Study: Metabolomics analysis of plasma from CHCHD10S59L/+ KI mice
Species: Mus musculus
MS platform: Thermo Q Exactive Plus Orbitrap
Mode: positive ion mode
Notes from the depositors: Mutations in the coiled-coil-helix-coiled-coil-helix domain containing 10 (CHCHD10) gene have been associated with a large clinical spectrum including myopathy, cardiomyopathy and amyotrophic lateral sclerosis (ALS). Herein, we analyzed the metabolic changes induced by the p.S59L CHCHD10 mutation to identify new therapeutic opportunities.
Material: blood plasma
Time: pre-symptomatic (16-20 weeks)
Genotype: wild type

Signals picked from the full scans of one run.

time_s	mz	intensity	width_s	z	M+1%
392	211.069	1.9e6	2	1	8
392	230.064	7.0e5	4	-	-
392	319.151	6.9e5	4	-	-
392	80.949	6.8e5	6	-	-
392	336.263	5.2e5	4	1	21
392	72.082	4.6e5	1	1	9
392	61.041	6.3e5	7	-	-
393	74.097	9.2e5	4	-	-
394	128.071	1.5e6	19	-	-
394	106.087	1.4e6	24	-	-
394	115.087	4.7e5	4	-	-
395	114.067	5.1e5	24	-	-
396	246.207	2.8e6	3	1	13
396	362.021	3.3e6	6	-	-
396	294.033	5.7e5	6	-	-
397	227.049	9.4e5	6	1	7
397	430.009	4.7e5	6	-	-
397	118.087	2.1e6	19	-	-
397	119.050	1.1e6	6	1	10
397	72.082	6.6e5	6	1	6
398	360.227	1.8e6	3	1	17
398	249.160	5.5e5	4	1	18
398	338.245	3.0e6	3	-	-
398	74.097	1.1e6	7	-	-
398	116.108	1.7e6	3	1	7
398	211.070	1.5e6	1	1	9
398	319.151	6.6e5	1	1	12
398	230.064	5.8e5	2	-	-
399	104.108	2.4e6	1	-	-
399	210.111	1.0e6	1	-	-
399	170.118	6.6e5	1	-	-
399	347.232	5.8e5	1	-	-
399	123.045	1.4e6	6	-	-
399	147.044	7.1e5	6	-	-
399	72.082	7.0e5	2	-	-
399	339.249	6.0e5	3	-	-
399	61.041	5.5e5	4	-	-
399	136.076	3.4e6	6	-	-
399	165.055	3.1e6	6	-	-
399	116.071	2.3e6	27	-	-
399	88.076	1.4e6	20	-	-
399	62.061	5.9e5	2	-	-
399	160.097	5.0e5	37	-	-
400	378.902	8.2e5	1	-	-
400	328.016	8.0e5	1	-	-
400	446.889	7.7e5	1	-	-
400	377.995	6.3e5	2	1	14
400	242.020	2.7e6	2	1	8
400	192.040	2.1e6	2	1	7
400	106.951	2.1e6	2	-	-
400	376.201	1.2e6	2	1	21
400	174.938	1.2e6	2	-	-
400	394.876	8.2e5	1	-	-
400	462.863	7.5e5	1	-	-
400	410.850	1.1e6	1	-	-
400	478.837	8.4e5	1	-	-
400	343.990	5.2e5	1	-	-
400	326.888	5.0e5	1	-	-
401	494.811	1.1e6	1	-	-
401	342.862	8.9e5	2	-	-
401	578.773	6.1e5	1	-	-
401	426.823	1.8e6	2	1	6
401	208.014	3.0e6	10	-	-
401	510.785	2.0e6	2	1	7
401	594.747	1.0e6	3	1	10
401	678.709	8.9e5	3	1	10
401	192.910	8.5e5	11	-	-
401	275.878	6.7e5	11	-	-
401	762.671	5.5e5	3	-	-
401	112.896	8.5e5	2	-	-
401	259.992	5.6e5	6	-	-
402	360.834	1.0e6	11	-	-
402	610.721	3.5e6	12	1	10
402	528.757	3.4e6	11	-	-
402	112.896	1.7e6	7	-	-
402	696.681	1.4e6	11	-	-
402	425.917	7.0e5	7	-	-
402	109.917	5.6e5	10	-	-
403	864.606	7.3e5	9	1	20
403	530.755	6.5e5	11	-	-
403	79.991	6.0e5	4	-	-
403	543.736	2.6e6	12	-	-
403	694.683	2.4e6	12	-	-
403	627.698	8.4e5	9	-	-
403	527.762	6.1e5	9	-	-
403	209.888	6.2e5	11	-	-
403	713.658	5.2e5	9	-	-
404	126.921	1.1e6	13	-	-
404	612.719	1.7e6	11	1	11
404	123.928	1.9e6	4	-	-
405	778.645	2.1e6	10	1	15
405	630.691	1.7e6	11	1	10
405	378.806	5.7e5	9	-	-
405	210.883	2.1e6	13	-	-
405	862.607	7.9e5	9	-	-
405	123.928	2.0e6	4	-	-
406	462.767	2.7e6	11	-	-
406	216.064	1.0e6	18	-	-
406	207.890	2.5e6	13	-	-
406	714.653	1.4e6	9	-	-
